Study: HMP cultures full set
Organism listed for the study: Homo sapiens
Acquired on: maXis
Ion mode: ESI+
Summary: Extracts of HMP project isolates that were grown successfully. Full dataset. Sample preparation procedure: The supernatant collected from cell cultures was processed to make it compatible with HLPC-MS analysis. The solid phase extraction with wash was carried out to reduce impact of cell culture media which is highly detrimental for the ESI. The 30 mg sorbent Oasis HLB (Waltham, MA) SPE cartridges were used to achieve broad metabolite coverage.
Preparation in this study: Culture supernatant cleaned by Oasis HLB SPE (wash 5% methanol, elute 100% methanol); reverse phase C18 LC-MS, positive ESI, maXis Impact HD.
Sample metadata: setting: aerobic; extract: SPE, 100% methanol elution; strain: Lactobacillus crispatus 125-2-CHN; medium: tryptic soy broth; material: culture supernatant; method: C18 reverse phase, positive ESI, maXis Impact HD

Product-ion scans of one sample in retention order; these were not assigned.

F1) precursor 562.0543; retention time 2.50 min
dominant at m/z 229.0565.
minor at m/z 104.0027, 230.0592, 360.0435.
trace at m/z 130.0263, 175.0308, 185.0114, 203.0143, 315.9989, 562.0544.

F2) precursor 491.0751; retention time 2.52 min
dominant at m/z 229.0547.
minor at m/z 136.0123, 230.0571.
trace at m/z 120.0236, 235.0413, 263.0252, 344.0332.

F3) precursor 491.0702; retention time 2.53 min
dominant at m/z 229.0524.
minor at m/z 120.0227, 136.0110, 230.0562, 235.0392, 344.0305.
trace at m/z 183.0303, 199.0173, 217.0358, 227.0015, 229.0172, 245.0192, 263.0233, 345.0312, 374.0067.

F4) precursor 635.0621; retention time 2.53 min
dominant at m/z 314.0327.
major at m/z 217.0212.
minor at m/z 315.0356, 419.0469, 427.0684, 635.0609.
trace at m/z 86.0512, 181.0144, 218.0243, 296.0303, 391.0617, 617.0590, 618.0616.

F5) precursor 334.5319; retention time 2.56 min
dominant at m/z 201.0292.
major at m/z 86.0499, 212.0042, 229.0488.
minor at m/z 125.0085, 141.0327, 156.0267, 167.0010, 184.0202, 202.0316.
trace at m/z 87.9923, 97.9714, 132.0370, 139.0194, 183.0254, 183.0648, 194.9855, 213.0059, 229.0112, 230.0490, 239.0295, 309.0048, 326.0223.

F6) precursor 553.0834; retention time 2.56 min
dominant at m/z 326.0588.
minor at m/z 200.0461, 229.0485, 327.0612.
trace at m/z 86.0498, 155.0430, 228.0289, 230.0511, 325.0393.

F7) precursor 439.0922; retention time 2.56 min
dominant at m/z 326.0584.
major at m/z 183.0634, 211.0461, 229.0490.
minor at m/z 86.0496, 327.0605, 439.0914.
trace at m/z 98.0077, 125.9934, 212.0497, 230.0520.

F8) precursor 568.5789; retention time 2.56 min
dominant at m/z 230.0075.
minor at m/z 226.0141.
trace at m/z 84.0341, 86.0491, 115.0276, 129.0387, 132.9951, 183.0634, 186.0365, 197.0360, 198.0316, 212.9899, 231.0095, 243.0233, 329.0310, 339.0479, 468.0340.

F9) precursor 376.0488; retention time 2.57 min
dominant at m/z 229.0468.
major at m/z 120.0198, 376.0486.
minor at m/z 217.0306, 245.0135.
trace at m/z 86.0490, 230.0488.

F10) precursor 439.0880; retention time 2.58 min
dominant at m/z 211.0439, 439.0884.
major at m/z 86.0492, 183.0615, 229.0468, 324.0775, 326.0563.
minor at m/z 116.0113, 212.0470.
trace at m/z 98.0077, 125.9916, 184.0638, 230.0497, 296.0947, 325.0805, 327.0589.

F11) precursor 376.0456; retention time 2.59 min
dominant at m/z 229.0448.
major at m/z 120.0186, 376.0457.
minor at m/z 217.0293, 230.0466, 245.0114.

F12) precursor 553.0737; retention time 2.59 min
dominant at m/z 326.0533.
minor at m/z 200.0427, 229.0446, 327.0558.
trace at m/z 86.0483, 141.0318, 155.0403, 228.0247, 230.0471, 325.0341.

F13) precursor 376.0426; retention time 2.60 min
dominant at m/z 229.0429.
major at m/z 120.0176, 376.0423.
minor at m/z 217.0275, 230.0453, 245.0097.
trace at m/z 86.0478, 263.0095.

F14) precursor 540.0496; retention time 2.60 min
dominant at m/z 215.0339.
major at m/z 200.0412.
minor at m/z 86.0475, 141.0299, 155.0391, 183.0576, 211.0399, 216.0360, 228.0227.
trace at m/z 83.9971, 98.0062, 125.9897, 167.0347, 183.0211, 195.0173, 201.0440, 294.0393, 308.0495, 312.0417, 316.0340, 325.0294, 391.0476, 409.0467, 418.0416, 426.0631, 537.0449.

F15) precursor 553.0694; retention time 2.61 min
dominant at m/z 326.0501.
minor at m/z 200.0404, 229.0428, 327.0526, 360.0185.
trace at m/z 86.0480, 155.0396, 228.0212, 263.0117, 325.0304.

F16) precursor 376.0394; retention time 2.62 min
dominant at m/z 229.0406.
major at m/z 120.0164, 376.0395.
minor at m/z 217.0253, 245.0064.
trace at m/z 86.0466, 116.0080, 121.0193, 230.0428, 263.0100.

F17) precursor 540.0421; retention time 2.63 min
dominant at m/z 215.0305.
major at m/z 200.0385.
minor at m/z 86.0466, 155.0368, 183.0556, 211.0378, 216.0341, 228.0203.
trace at m/z 83.9949, 98.0048, 125.9870, 126.0226, 141.0276, 167.0325, 169.0450, 183.0200, 195.0119, 201.0223, 229.0381, 229.9972, 294.0367, 308.0426, 312.0359, 316.0315, 326.0445, 409.0382, 418.0378, 426.0623, 537.0373.

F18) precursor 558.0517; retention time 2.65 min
dominant at m/z 360.0128.
minor at m/z 263.0074, 361.0155.
trace at m/z 171.0609, 264.0098.

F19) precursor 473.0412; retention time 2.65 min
dominant at m/z 229.0389, 473.0410.
minor at m/z 120.0160, 217.0238, 230.0419, 245.0044, 376.0359.
trace at m/z 86.0459, 98.0048, 125.9864, 195.0142, 218.0248, 279.0310, 342.0106, 360.0132, 377.0378.

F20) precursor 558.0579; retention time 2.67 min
dominant at m/z 360.0166.
minor at m/z 263.0101, 361.0190.
trace at m/z 171.0624, 199.0447, 229.0413, 264.0125, 326.0482, 327.0511.

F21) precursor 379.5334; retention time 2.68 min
dominant at m/z 118.0274, 217.0324, 245.0124, 344.0228.
major at m/z 102.0015, 120.0197, 143.0473, 171.0305, 226.9960, 229.0099, 268.0411.
minor at m/z 83.9982, 141.0338, 183.0271, 199.0127, 218.0359, 229.0471, 246.0178, 326.0233, 342.0244, 345.0269, 374.0042.
trace at m/z 116.0127, 144.0483, 169.0148, 169.0526, 174.0414, 193.0422, 194.0304, 197.0349, 227.9958, 269.0448, 273.0326, 288.0395, 316.0176, 365.0478.

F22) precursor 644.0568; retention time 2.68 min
dominant at m/z 229.0471.
major at m/z 344.0216, 530.0540, 588.0333.
minor at m/z 120.0205, 127.0239, 155.0066, 199.0152, 217.0306, 226.9957, 230.0507, 302.0089, 531.0564, 589.0363.
trace at m/z 86.0494, 183.0269, 183.0623, 215.0386, 218.0396, 227.9993, 244.0157, 245.0144, 246.0181, 247.0117, 268.0385, 283.9991, 326.0477, 341.0286, 345.0234, 360.0236, 399.0165, 415.0393, 491.0259, 512.0503, 532.0571, 644.0522.

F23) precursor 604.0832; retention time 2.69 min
dominant at m/z 165.9853, 326.0653, 604.0822.
major at m/z 110.0172, 183.0672, 211.0507, 279.0237, 489.0704, 602.1063.
minor at m/z 116.0139, 136.0223, 138.0023, 164.0061, 229.0538, 251.0406, 261.0204, 277.0466, 327.0682, 376.0374, 490.0720, 586.0792.
trace at m/z 86.0510, 111.0191, 120.0222, 166.9859, 215.0433, 217.0323, 230.0106, 233.0341, 249.0594, 263.0237, 280.0270, 377.0442, 461.0845, 487.0867, 601.0698.

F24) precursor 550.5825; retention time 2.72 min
dominant at m/z 230.0237.
minor at m/z 116.0208, 136.0185, 155.0177, 183.0775, 215.0530, 217.0485, 231.0256, 235.0534, 245.0346, 263.0367, 326.0809, 337.0950, 365.0793.
trace at m/z 86.0564, 120.0297, 127.0345, 133.0055, 211.0612, 213.0031, 229.0645, 240.0747, 252.0357, 254.0493, 261.0232, 327.0874, 360.0563, 366.0800, 399.0493.

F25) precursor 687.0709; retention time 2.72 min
dominant at m/z 229.0651.
major at m/z 684.1123, 685.1066.
minor at m/z 86.0562, 120.0311, 167.0125, 183.0777, 185.0194, 212.0215, 215.0561, 216.9965, 217.0494, 218.0073, 230.0238, 230.0665, 288.0061, 326.0840, 331.0494, 356.0841, 359.0334, 440.0807, 534.0120.
trace at m/z 116.0218, 157.0348, 162.0340, 184.0327, 189.0128, 207.0335, 211.0609, 243.0406, 244.0350, 245.0301, 312.0680, 441.0786, 455.1174, 457.0530.

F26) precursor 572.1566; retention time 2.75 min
dominant at m/z 473.1206, 572.1565.
major at m/z 169.0747, 197.0612, 376.0992.
minor at m/z 120.0357, 217.0601, 245.0458, 279.0768, 474.1241.
trace at m/z 98.0213, 116.0269, 126.0082, 170.0762, 187.0434, 195.0457, 198.0635, 263.0505, 294.0841, 377.1030, 441.1059, 475.1282.

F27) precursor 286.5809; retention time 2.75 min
dominant at m/z 86.0612.
major at m/z 120.0344.
minor at m/z 98.0229, 110.0271, 110.0404, 126.0093, 132.0578, 154.0330, 162.0494, 169.0763, 182.0400, 197.0627, 207.0577, 216.0294, 217.0611.
trace at m/z 103.0146, 111.9739, 116.0231, 121.0389, 139.9980, 145.9751, 154.0570, 155.9946, 167.0537, 174.0726, 196.0433, 198.1922, 224.1037, 236.1337, 241.0138, 252.0674, 253.0495, 266.0965, 267.0240, 268.0227, 268.1596.

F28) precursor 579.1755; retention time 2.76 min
dominant at m/z 326.1082.
major at m/z 229.0846.
minor at m/z 86.0616, 226.0856, 254.0718, 327.1121.
trace at m/z 113.0316, 116.0302, 183.0897, 195.9960, 230.0845, 279.0143, 351.1007.

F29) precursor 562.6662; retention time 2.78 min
dominant at m/z 344.0863.
major at m/z 118.0478, 171.0987, 199.0504, 199.0865, 227.0382.
minor at m/z 120.0424, 217.0715, 245.0567, 292.0844, 326.0815, 342.0869, 345.0889, 391.1084, 405.1011, 455.1387.
trace at m/z 84.0132, 86.0651, 126.0145, 167.0686, 172.1016, 195.0562, 200.0523, 200.0900, 228.0411, 229.0517, 247.0586, 318.0949, 341.0996, 343.0893, 427.1516, 456.1402, 472.1608, 486.1370, 555.1761, 560.1544.

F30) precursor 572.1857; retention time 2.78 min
dominant at m/z 197.0712, 473.1467, 475.1140, 572.1842.
major at m/z 120.0413, 171.0994, 474.1479.
minor at m/z 86.0661, 116.0344, 126.0157, 132.0592, 169.0849, 199.0874, 215.0764, 217.0721, 227.0361, 229.0903, 245.0569, 279.0908, 342.0846, 344.0848, 376.1172, 441.1246, 480.1289.
trace at m/z 127.0467, 198.0760, 214.0543, 230.0495, 244.0552, 246.0576, 263.0735, 294.0966, 328.1407, 476.1089, 508.1026, 509.1017.
